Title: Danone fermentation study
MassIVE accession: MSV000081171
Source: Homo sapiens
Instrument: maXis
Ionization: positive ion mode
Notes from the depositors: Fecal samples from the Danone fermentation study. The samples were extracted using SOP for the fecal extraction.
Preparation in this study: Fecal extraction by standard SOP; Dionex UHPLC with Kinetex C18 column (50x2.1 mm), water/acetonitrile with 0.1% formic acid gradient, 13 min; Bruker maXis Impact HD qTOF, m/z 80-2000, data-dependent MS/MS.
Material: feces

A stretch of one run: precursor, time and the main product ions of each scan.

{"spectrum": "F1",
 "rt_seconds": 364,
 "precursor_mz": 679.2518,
 "mz": [133.086,177.115,337.104,337.206,338.107,365.136,366.137,367.140],
 "intensity": [49,23,334,39,63,999,238,21]}

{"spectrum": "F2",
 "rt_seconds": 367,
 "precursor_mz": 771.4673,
 "mz": [87.045,89.060,131.069,133.085,144.077,166.090,175.095,177.111,199.125,221.139,243.151,247.207,265.165,291.232,399.286,407.206,451.231,495.262,728.409,760.467,760.979,761.475,767.505,768.022,768.455,768.985,769.486,771.464],
 "intensity": [26,90,14,85,25,14,14,57,14,41,23,47,20,34,41,25,19,22,14,27,31,15,15,14,33,499,375,999]}

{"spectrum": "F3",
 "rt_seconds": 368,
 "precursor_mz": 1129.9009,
 "mz": [135.118,149.133,163.148,169.123,177.164,181.123,191.180,195.138,209.154,223.169,235.169,245.226,249.186,263.201,323.274,341.285,342.287,359.295,360.298,361.301,735.593,736.596,753.603,754.607,755.611],
 "intensity": [23,39,33,25,36,20,22,52,35,25,22,22,32,34,56,115,31,999,242,28,74,35,337,175,50]}

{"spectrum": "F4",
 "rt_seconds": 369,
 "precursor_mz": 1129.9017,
 "mz": [135.116,149.133,163.148,177.164,191.180,195.138,209.154,223.169,245.225,249.185,263.202,277.218,323.275,341.284,342.286,359.295,360.299,361.304,735.594,736.599,753.604,754.608,755.610],
 "intensity": [20,37,44,32,21,49,22,24,23,34,29,23,51,105,31,999,240,28,76,28,334,168,52]}

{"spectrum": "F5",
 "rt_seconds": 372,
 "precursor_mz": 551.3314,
 "mz": [85.101,89.061,121.064,124.080,127.146,133.085,155.099,165.089,166.094,177.112,199.125,209.116,247.207,254.142,276.156,291.232,333.216,451.227,477.269,477.762,488.292,540.341,540.845,541.340,548.330,548.853,549.352,551.331],
 "intensity": [64,53,48,20,19,100,30,46,18,52,22,19,21,28,20,60,19,26,35,19,17,70,63,19,49,156,105,999]}

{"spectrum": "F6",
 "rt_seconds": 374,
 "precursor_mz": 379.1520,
 "mz": [95.072,95.086,114.065,135.118,137.115,140.067,148.120,161.067,163.073,177.027,195.124,227.043,243.110,251.226,261.108,268.294,289.208,312.865,319.095,334.293,335.783,358.264,363.257,363.318,377.253,377.311,377.353,379.153],
 "intensity": [21,16,16,14,25,18,15,17,27,21,15,17,27,20,32,31,20,16,15,15,16,15,15,17,22,20,15,999]}

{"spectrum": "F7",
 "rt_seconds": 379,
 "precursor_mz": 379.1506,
 "mz": [87.031,92.942,99.065,99.080,100.086,133.094,151.106,155.011,178.173,179.090,189.095,229.207,233.200,258.124,293.294,319.264,331.904,332.003,339.277,341.206,346.353,363.307,369.275,377.231,377.268,377.304,377.337,379.151],
 "intensity": [22,39,24,37,25,27,21,22,24,20,19,35,21,20,23,26,22,20,21,32,25,19,18,28,39,32,30,999]}

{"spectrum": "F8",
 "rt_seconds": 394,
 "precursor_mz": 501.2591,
 "mz": [133.089,177.115,215.043,233.054,271.073,289.077,315.063,327.133,343.137,344.139,345.146,371.123,372.126,389.139,399.188,400.195,401.207,427.182,433.179,443.340,445.196,446.142,446.199,498.323,499.147,499.296,499.373,501.259],
 "intensity": [7,9,38,22,16,9,6,7,8,8,6,46,17,13,22,12,16,20,7,6,75,6,39,10,8,21,15,999]}

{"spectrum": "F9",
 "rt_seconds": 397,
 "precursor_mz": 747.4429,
 "mz": [179.068,259.034,315.096,389.170,445.233,446.236,447.239],
 "intensity": [29,25,42,63,999,232,33]}

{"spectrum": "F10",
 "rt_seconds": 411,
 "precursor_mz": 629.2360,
 "mz": [85.100,89.059,133.095,163.075,176.956,205.121,221.135,225.128,261.109,262.116,311.252,322.261,325.200,326.204,326.232,337.103,338.108,360.234,385.166,409.125,410.110,507.201,508.198,611.478,611.528,612.441,627.408,629.237],
 "intensity": [14,13,14,22,12,15,11,12,88,23,12,12,61,12,13,59,32,12,14,91,13,43,18,28,15,12,20,999]}

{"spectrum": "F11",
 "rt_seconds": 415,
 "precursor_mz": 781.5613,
 "mz": [159.111,225.163,227.141,229.153,275.206,335.237,336.232,353.244,354.248,355.274,357.282,358.279,359.286,371.259,372.266,389.266,673.449,727.524,728.525,745.535,746.545,747.551,763.544,764.557,779.400,779.459,779.539,781.566],
 "intensity": [142,112,123,97,110,235,99,999,142,357,480,237,121,952,151,168,121,360,202,887,357,465,319,138,108,110,235,103]}

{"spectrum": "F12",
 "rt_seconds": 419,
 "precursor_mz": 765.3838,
 "mz": [205.086,227.130,336.034,337.105,338.113,339.103,451.267,451.530,452.193,452.271,453.277,464.271,762.453,763.554],
 "intensity": [21,22,23,316,94,31,999,21,20,174,52,20,27,21]}

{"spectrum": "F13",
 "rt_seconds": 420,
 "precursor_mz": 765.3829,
 "mz": [129.093,159.122,337.105,338.105,395.206,451.192,451.266,452.266,453.276,485.264,745.476,762.484,762.571,763.499,763.563],
 "intensity": [25,26,409,66,36,23,999,259,66,27,20,26,25,40,33]}

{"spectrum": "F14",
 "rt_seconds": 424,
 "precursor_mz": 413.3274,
 "mz": [76.039,95.091,101.068,107.085,109.099,137.129,145.102,149.054,151.071,161.095,163.147,188.789,189.143,201.165,204.184,247.085,259.214,261.268,341.274,394.302,395.332,395.377,396.303,397.303,401.674,411.298,411.364,413.323],
 "intensity": [22,13,11,15,22,10,15,13,12,10,14,10,10,14,11,10,11,16,10,11,14,11,13,13,10,22,145,999]}

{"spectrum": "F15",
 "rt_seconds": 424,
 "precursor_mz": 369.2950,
 "mz": [85.090,121.102,127.156,133.088,147.116,149.134,177.162,183.118,189.007,195.137,241.261,268.145,269.302,273.159,283.209,296.338,297.313,297.336,299.061,333.279,342.245,349.257,354.292,367.080,367.140,367.282,367.349,369.297],
 "intensity": [16,16,20,19,20,17,16,15,11,15,14,11,13,16,16,12,13,26,13,18,11,16,18,13,44,12,170,999]}

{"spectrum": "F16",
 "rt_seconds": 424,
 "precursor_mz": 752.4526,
 "mz": [101.054,116.019,130.052,137.132,165.089,166.097,169.063,177.033,195.045,211.084,213.171,231.045,288.065,289.073,306.076,307.065,324.087,325.084,326.085,395.254,398.853,412.256,437.248,465.345,748.506,749.516,750.505,750.600],
 "intensity": [41,39,101,39,180,47,81,940,53,59,45,41,153,128,556,41,999,88,60,41,40,48,41,41,41,83,75,52]}

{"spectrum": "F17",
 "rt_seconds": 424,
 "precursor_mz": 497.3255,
 "mz": [75.045,85.104,97.100,98.984,111.117,123.114,125.135,137.129,155.011,156.013,173.020,227.119,229.003,229.046,230.059,327.323,383.129,423.286,424.291,425.313,439.142,439.190,479.392,494.411,494.561,495.259,495.344,497.328],
 "intensity": [106,51,51,186,49,37,46,57,757,40,564,43,79,741,52,39,58,137,56,46,46,121,84,46,44,999,186,687]}

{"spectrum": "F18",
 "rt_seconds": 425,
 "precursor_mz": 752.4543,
 "mz": [130.049,155.084,160.004,165.088,177.033,179.024,195.042,231.039,245.146,261.023,288.070,306.076,307.077,308.073,324.087,325.087,326.093,337.107,338.116,381.195,437.255,438.245,438.287,464.286,509.277,711.956,750.521,752.465],
 "intensity": [175,34,66,149,776,49,63,41,33,32,54,425,82,33,999,135,91,71,34,34,61,37,42,55,41,41,56,35]}

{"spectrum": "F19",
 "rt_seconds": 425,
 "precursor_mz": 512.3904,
 "mz": [107.085,135.115,142.026,143.024,149.133,161.133,175.148,369.355,397.278,399.291,509.353,510.364,512.395],
 "intensity": [22,21,999,21,39,39,24,152,33,32,25,40,57]}

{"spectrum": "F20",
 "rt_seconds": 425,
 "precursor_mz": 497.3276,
 "mz": [83.085,89.024,95.084,98.983,111.110,119.039,123.116,133.085,155.010,173.023,173.135,199.134,229.048,230.054,249.107,325.317,327.068,354.281,383.138,439.189,458.416,465.336,479.333,479.395,488.835,494.356,495.256,495.346],
 "intensity": [91,50,47,219,44,44,84,59,999,325,47,54,593,78,54,74,60,51,88,97,51,55,47,83,44,72,768,164]}

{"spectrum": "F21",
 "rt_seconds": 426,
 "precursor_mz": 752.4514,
 "mz": [130.052,149.041,155.118,163.106,165.090,177.032,178.038,185.042,195.041,216.061,231.044,288.062,289.058,299.256,306.075,307.076,324.087,325.083,326.080,337.111,365.135,425.292,437.250,437.314,749.361,749.446,749.501,750.533],
 "intensity": [241,90,53,80,226,620,79,53,90,53,117,128,67,52,649,135,999,127,82,53,52,65,196,75,53,59,166,60]}

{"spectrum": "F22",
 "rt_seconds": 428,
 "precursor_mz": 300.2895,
 "mz": [75.045,83.051,95.084,97.101,100.075,111.118,121.100,123.114,125.095,126.134,141.056,148.125,149.128,170.157,173.064,174.095,183.176,184.889,197.096,200.093,202.170,203.104,212.194,221.234,245.223,249.170,283.264,300.291],
 "intensity": [102,62,109,71,81,102,62,96,78,74,68,65,74,90,87,71,78,71,90,87,62,74,62,112,109,62,65,999]}

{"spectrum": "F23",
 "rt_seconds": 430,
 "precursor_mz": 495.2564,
 "mz": [95.087,98.986,101.057,131.083,135.126,155.012,173.020,175.127,211.184,219.091,229.049,251.034,279.228,283.160,284.176,287.245,327.077,383.126,425.410,439.194,441.218,441.371,451.254,459.389,475.367,476.302,493.333,495.257],
 "intensity": [20,27,18,15,18,65,40,14,15,13,57,15,14,18,23,13,13,13,14,51,21,14,13,20,13,20,58,999]}

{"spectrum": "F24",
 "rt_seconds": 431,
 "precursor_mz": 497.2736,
 "mz": [83.084,87.048,89.060,98.984,133.082,147.115,155.011,156.016,209.116,229.044,232.102,268.237,329.075,329.215,365.203,383.132,385.144,386.148,393.206,439.198,441.214,442.215,494.392,494.868,495.193,495.255,495.339,497.272],
 "intensity": [17,14,20,32,23,14,78,16,17,21,20,14,34,15,25,17,110,25,17,24,107,43,24,17,14,322,72,999]}

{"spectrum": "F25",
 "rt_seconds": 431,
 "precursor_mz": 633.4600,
 "mz": [123.119,125.097,133.086,147.047,249.256,251.016,257.192,309.249,319.217,338.108,349.188,369.170,384.360,411.377,436.272,475.823,481.336,509.279,533.266,535.369,572.473,630.416,630.505,630.712,631.334,631.401,631.526,633.459],
 "intensity": [39,61,71,46,45,68,40,46,53,48,49,45,48,58,40,46,46,58,46,46,48,42,71,53,77,71,88,999]}

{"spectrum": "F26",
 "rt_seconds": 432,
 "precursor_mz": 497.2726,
 "mz": [89.064,95.084,98.985,119.089,123.118,125.097,133.084,155.009,167.141,173.020,229.047,252.870,327.325,329.091,365.194,366.199,385.144,393.171,395.267,441.207,442.215,459.387,494.363,494.570,495.257,495.338,495.406,497.273],
 "intensity": [13,10,23,13,9,14,15,43,10,21,45,15,13,22,33,10,76,10,10,150,51,11,29,13,234,91,17,999]}

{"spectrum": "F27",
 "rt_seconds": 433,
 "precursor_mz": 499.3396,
 "mz": [81.072,109.103,133.086,135.118,149.098,154.079,155.013,176.121,221.141,233.079,235.043,255.897,261.150,283.172,365.196,366.196,398.282,409.328,441.224,469.326,479.373,481.345,496.272,496.344,496.416,497.283,497.362,499.345],
 "intensity": [34,58,31,26,26,44,37,37,39,61,30,33,39,32,30,29,31,30,96,32,35,39,65,54,64,756,621,999]}

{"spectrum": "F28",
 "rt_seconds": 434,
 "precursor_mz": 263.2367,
 "mz": [83.089,95.085,97.063,109.098,123.115,125.096,133.102,135.115,150.137,151.151,163.146,165.162,181.158,192.095,206.049,219.212,241.978,245.224,256.005,261.109],
 "intensity": [603,333,395,957,500,583,458,500,437,416,458,416,520,354,541,541,354,416,500,999]}

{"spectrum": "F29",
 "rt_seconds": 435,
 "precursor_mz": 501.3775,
 "mz": [79.053,95.087,97.099,98.099,110.103,125.000,135.117,142.949,165.095,179.181,193.119,201.167,210.113,223.029,275.092,309.385,311.270,376.734,426.226,455.276,481.368,497.652,498.272,498.293,498.367,499.289,499.372,501.378],
 "intensity": [16,19,15,19,31,18,23,34,17,16,19,16,22,36,21,18,17,21,16,16,17,18,34,33,102,39,596,999]}

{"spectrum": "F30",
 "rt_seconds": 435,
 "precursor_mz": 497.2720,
 "mz": [89.060,142.944,147.119,159.117,163.142,165.046,173.020,177.111,178.095,192.105,229.048,245.129,269.140,286.203,298.169,306.104,329.080,385.146,413.358,425.304,441.160,441.212,442.219,479.395,480.309,495.260,495.340,497.273],
 "intensity": [53,23,23,22,19,17,17,18,16,17,22,21,17,17,17,17,35,65,18,20,17,246,73,29,18,49,58,999]}

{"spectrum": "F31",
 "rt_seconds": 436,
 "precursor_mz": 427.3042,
 "mz": [95.084,109.064,110.105,120.080,130.087,144.142,145.104,149.031,156.084,165.094,175.150,179.070,205.194,215.150,229.200,267.275,293.696,310.226,355.307,364.376,387.237,392.338,411.370,425.221,425.288,425.346,425.382,427.302],
 "intensity": [121,54,58,69,53,54,51,45,42,127,42,44,44,45,47,50,44,44,51,48,45,45,57,99,765,99,67,999]}

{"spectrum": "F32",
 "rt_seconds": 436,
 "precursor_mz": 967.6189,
 "mz": [87.043,88.052,123.117,145.098,187.055,243.040,245.132,376.241,408.756,453.371,484.250,497.286,499.376,503.181,504.252,513.363,665.447,710.845,863.505,921.609,922.620,923.625,941.078,945.566,963.666,963.697,965.599,967.611],
 "intensity": [90,42,38,37,42,40,37,43,45,43,51,58,37,38,45,44,39,40,38,84,54,45,45,46,126,117,69,999]}

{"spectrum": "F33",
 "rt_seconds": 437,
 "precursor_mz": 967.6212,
 "mz": [87.043,121.096,139.111,279.243,325.196,372.357,383.212,389.105,479.263,483.380,501.354,511.231,602.319,615.432,616.426,635.287,649.326,702.478,709.464,819.382,888.503,921.610,922.626,936.744,963.658,964.633,965.575,967.621],
 "intensity": [56,40,44,47,48,41,55,41,50,55,91,50,43,90,48,44,44,45,45,50,44,123,51,41,51,50,73,999]}

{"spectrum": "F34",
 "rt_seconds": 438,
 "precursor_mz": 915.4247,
 "mz": [179.069,247.934,259.033,315.096,341.938,499.241,527.236,545.251,565.964,601.313,602.314,603.320,677.981,789.989],
 "intensity": [37,27,36,105,21,30,40,36,27,999,317,64,40,83]}

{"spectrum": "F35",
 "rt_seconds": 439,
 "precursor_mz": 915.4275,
 "mz": [179.068,229.920,247.931,259.035,315.098,319.934,471.178,499.249,527.243,545.250,565.963,601.311,602.317,603.314,677.977,789.995],
 "intensity": [32,23,41,66,79,22,33,21,36,27,27,999,265,49,55,75]}

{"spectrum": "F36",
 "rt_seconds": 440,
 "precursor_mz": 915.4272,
 "mz": [179.068,247.932,259.035,315.097,319.931,321.931,471.174,499.243,527.239,545.252,565.963,601.238,601.312,602.318,603.318,677.977,789.993],
 "intensity": [42,35,53,91,25,31,25,35,39,33,35,39,999,297,50,44,62]}

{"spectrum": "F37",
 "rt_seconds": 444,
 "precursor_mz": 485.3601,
 "mz": [123.097,126.093,127.128,138.092,147.114,152.122,164.134,169.125,186.115,191.149,192.174,209.125,226.977,230.017,250.171,269.192,310.312,311.259,397.370,399.321,466.380,473.152,481.282,482.278,482.388,483.288,483.385,485.358],
 "intensity": [29,58,22,23,23,28,30,22,26,26,26,33,32,27,25,32,23,24,22,22,55,24,30,56,86,65,999,695]}

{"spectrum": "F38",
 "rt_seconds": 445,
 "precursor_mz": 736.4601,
 "mz": [137.132,142.083,154.085,162.019,165.092,172.095,179.046,190.106,233.061,308.091,309.092,337.116,365.140,425.212,525.375,538.436,539.447,556.404,556.461,557.464,574.469,575.468,595.254,640.927,733.467,733.550,734.476,736.457],
 "intensity": [50,65,198,103,510,72,173,80,126,999,76,57,193,57,65,84,75,50,190,219,599,150,53,53,87,49,75,322]}

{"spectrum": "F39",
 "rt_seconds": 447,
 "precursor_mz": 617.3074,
 "mz": [146.128,147.116,167.067,181.126,195.059,259.036,269.133,270.135,313.270,315.098,331.091,337.111,349.130,351.144,389.168,401.287,483.267,487.171,515.232,543.243,561.247,562.304,612.911,613.918,614.428,615.439,615.458,617.308],
 "intensity": [30,41,82,35,38,121,98,56,40,174,77,70,30,50,158,44,36,58,38,45,72,30,28,70,30,60,76,999]}

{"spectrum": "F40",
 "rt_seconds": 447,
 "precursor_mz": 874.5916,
 "mz": [80.059,126.024,149.136,169.137,201.164,208.068,215.179,262.105,311.086,339.271,342.169,357.278,464.285,465.234,465.286,466.285,482.292,820.548,821.563,838.575,839.573,856.576,857.574,871.500,871.565,872.554,872.647,874.584],
 "intensity": [61,105,92,65,148,122,106,82,61,160,60,104,999,62,290,104,87,97,82,141,88,251,135,100,205,72,57,232]}

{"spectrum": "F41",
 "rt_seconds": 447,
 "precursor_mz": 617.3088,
 "mz": [179.064,241.268,259.034,269.138,270.144,273.241,275.031,315.096,315.141,316.098,348.066,349.268,351.940,365.141,389.170,401.281,405.165,431.122,487.173,543.249,561.243,562.236,599.421,602.448,614.411,615.418,615.468,617.305],
 "intensity": [56,28,32,129,29,29,34,186,31,43,28,31,36,35,109,46,41,28,41,42,53,33,47,28,77,145,55,999]}

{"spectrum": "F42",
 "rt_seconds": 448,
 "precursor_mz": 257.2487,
 "mz": [83.089,85.098,111.074,121.111,126.101,135.109,148.859,153.121,157.119,163.077,163.140,167.138,187.165,201.186,216.124,219.180,219.209,222.060,239.229,241.145,257.249],
 "intensity": [99,68,55,102,86,55,117,55,65,68,68,80,86,99,80,74,71,68,62,55,999]}

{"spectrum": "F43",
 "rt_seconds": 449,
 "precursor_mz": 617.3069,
 "mz": [167.066,177.030,179.069,233.059,259.037,269.136,275.031,277.049,315.098,316.092,317.103,333.112,351.138,389.177,401.290,418.231,478.264,481.255,543.232,561.235,561.267,597.414,613.428,614.434,615.346,615.391,615.439,617.307],
 "intensity": [37,92,91,33,65,95,49,70,121,33,32,52,34,93,59,35,32,34,49,50,77,32,69,54,32,52,88,999]}

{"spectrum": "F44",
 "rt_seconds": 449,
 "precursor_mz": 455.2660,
 "mz": [85.026,86.035,111.078,164.119,177.035,207.066,223.059,231.945,232.028,241.069,251.051,267.204,269.057,308.296,318.102,319.251,325.129,326.133,391.279,397.304,437.356,437.773,438.342,445.726,452.371,453.299,453.337,455.273],
 "intensity": [999,265,224,230,224,238,552,217,230,342,685,300,300,230,210,286,629,370,217,259,286,217,363,300,391,224,517,671]}

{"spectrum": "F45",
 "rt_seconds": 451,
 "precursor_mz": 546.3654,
 "mz": [149.061,169.048,169.099,177.055,179.072,195.066,205.049,207.065,223.061,251.056,252.057,269.062,279.123,307.116,313.293,325.129,326.124,381.192,382.195,421.189,455.259,456.270,457.270,477.244,495.251,543.395,544.386,544.462],
 "intensity": [145,156,107,599,320,116,142,306,754,987,204,417,103,204,102,820,175,999,364,96,423,154,136,117,107,558,383,100]}

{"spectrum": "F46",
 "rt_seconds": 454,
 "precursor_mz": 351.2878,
 "mz": [95.085,133.060,147.093,151.093,158.994,161.100,219.010,224.232,230.141,248.201,268.303,269.174,274.163,283.191,316.107,321.298,333.131,349.173,349.257,349.322,351.284],
 "intensity": [61,51,51,42,72,42,68,49,182,56,47,56,56,63,58,51,54,68,68,93,999]}

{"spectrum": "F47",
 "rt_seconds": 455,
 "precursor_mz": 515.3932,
 "mz": [83.085,125.133,142.026,163.070,163.153,234.173,235.144,239.236,253.158,257.244,273.032,297.222,301.290,313.024,325.199,347.213,348.246,353.250,382.269,399.294,465.443,496.342,497.195,497.415,505.285,512.351,513.360,515.393],
 "intensity": [39,26,258,40,30,28,25,83,27,44,29,36,31,27,26,44,25,27,25,33,35,24,26,30,27,64,182,999]}

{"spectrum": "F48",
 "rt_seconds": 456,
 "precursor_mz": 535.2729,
 "mz": [142.025,165.089,205.878,237.145,280.183,282.277,390.319,392.988,393.204,394.209,405.203,435.225,435.256,436.195,437.269,447.226,448.216,448.262,449.235,493.337,493.365,494.327,506.234,507.261,509.281,532.433,533.366,535.268],
 "intensity": [89,54,44,41,41,100,39,39,86,55,56,91,51,52,42,89,47,41,70,44,51,46,49,118,82,44,323,999]}

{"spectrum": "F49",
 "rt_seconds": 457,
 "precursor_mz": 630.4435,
 "mz": [81.030,87.042,99.042,101.099,117.090,142.051,151.109,155.146,175.131,186.127,215.144,233.172,244.167,273.160,273.184,319.188,331.212,335.226,349.255,443.289,559.395,581.425,619.396,619.902,621.427,627.410,627.922,628.498],
 "intensity": [239,113,107,135,999,123,175,110,723,711,303,426,184,129,113,110,208,129,110,107,144,113,166,288,181,135,120,267]}

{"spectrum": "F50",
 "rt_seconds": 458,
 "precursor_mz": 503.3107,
 "mz": [95.088,97.106,149.063,186.961,223.151,227.135,243.049,245.140,286.270,301.111,309.276,313.275,314.281,355.162,373.180,429.248,457.262,458.396,463.317,468.351,483.306,483.363,484.354,486.367,500.379,501.353,501.401,503.311],
 "intensity": [43,98,58,60,69,83,46,124,40,48,139,264,77,41,158,75,40,46,75,45,49,181,83,74,173,162,161,999]}

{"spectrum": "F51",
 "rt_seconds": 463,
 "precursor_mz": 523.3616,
 "mz": [85.094,86.095,96.079,101.076,109.066,120.036,128.042,142.025,157.017,221.045,245.138,263.132,310.985,335.254,407.180,408.209,487.402,490.341,507.235,509.369,518.997,520.323,520.823,521.306,521.353,521.366,521.439,523.358],
 "intensity": [38,33,23,46,50,29,25,28,24,26,24,47,24,27,31,35,29,27,24,37,28,163,77,98,54,65,43,999]}
